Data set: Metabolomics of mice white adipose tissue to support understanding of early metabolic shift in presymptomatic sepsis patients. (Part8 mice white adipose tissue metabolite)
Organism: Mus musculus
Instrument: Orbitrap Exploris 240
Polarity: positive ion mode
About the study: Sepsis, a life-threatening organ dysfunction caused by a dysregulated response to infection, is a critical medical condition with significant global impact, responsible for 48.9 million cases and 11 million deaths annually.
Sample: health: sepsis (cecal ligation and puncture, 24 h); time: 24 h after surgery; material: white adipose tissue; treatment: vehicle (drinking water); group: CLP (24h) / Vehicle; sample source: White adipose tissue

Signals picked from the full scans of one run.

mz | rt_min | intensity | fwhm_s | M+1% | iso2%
459.293 | 5.05 | 6.1e5 | 3 | - | -
374.719 | 5.05 | 3.4e5 | 3 | - | -
347.229 | 5.05 | 2.8e5 | 3 | - | -
503.283 | 5.05 | 2.4e5 | 3 | - | -
386.755 | 5.05 | 2.3e5 | 2 | - | -
317.218 | 5.05 | 2.0e5 | 3 | - | -
392.749 | 5.05 | 2.0e5 | 3 | - | -
307.044 | 5.06 | 1.4e6 | 5 | 10 | 8
575.125 | 5.06 | 8.1e5 | 3 | - | -
153.066 | 5.06 | 6.7e5 | 3 | - | -
138.043 | 5.06 | 6.2e5 | 3 | - | -
460.288 | 5.06 | 5.3e5 | 2 | - | -
369.013 | 5.06 | 5.0e5 | 3 | - | -
365.220 | 5.06 | 5.0e5 | 3 | 25 | -
398.203 | 5.06 | 2.6e5 | 3 | - | -
187.108 | 5.06 | 2.2e5 | 3 | - | -
317.182 | 5.06 | 2.2e5 | 4 | - | -
489.663 | 5.07 | 1.7e6 | 3 | 75 | -
310.176 | 5.07 | 1.0e6 | 8 | 19 | -
412.249 | 5.07 | 7.3e5 | 3 | 41 | -
388.256 | 5.07 | 3.8e5 | 3 | - | -
599.091 | 5.07 | 3.7e5 | 3 | - | -
349.191 | 5.07 | 3.2e5 | 3 | - | -
366.698 | 5.07 | 3.1e5 | 3 | - | -
366.195 | 5.07 | 2.8e5 | 3 | - | -
423.738 | 5.07 | 2.4e5 | 3 | - | -
417.246 | 5.08 | 1.3e6 | 4 | 21 | -
217.118 | 5.08 | 7.8e5 | 3 | - | -
201.123 | 5.08 | 7.0e5 | 3 | - | -
274.176 | 5.09 | 1.4e6 | 3 | 11 | -
345.225 | 5.09 | 1.3e6 | 3 | - | -
223.118 | 5.09 | 9.9e5 | 15 | 11 | -
479.256 | 5.09 | 6.9e5 | 3 | 60 | -
307.122 | 5.09 | 6.2e5 | 3 | - | -
199.144 | 5.09 | 4.0e5 | 3 | - | -
245.100 | 5.09 | 3.9e5 | 14 | - | -
314.091 | 5.10 | 1.8e6 | 3 | 22 | -
627.175 | 5.10 | 5.9e5 | 3 | 27 | -
217.155 | 5.10 | 2.0e5 | 5 | - | -
359.265 | 5.11 | 1.2e6 | 3 | 20 | -
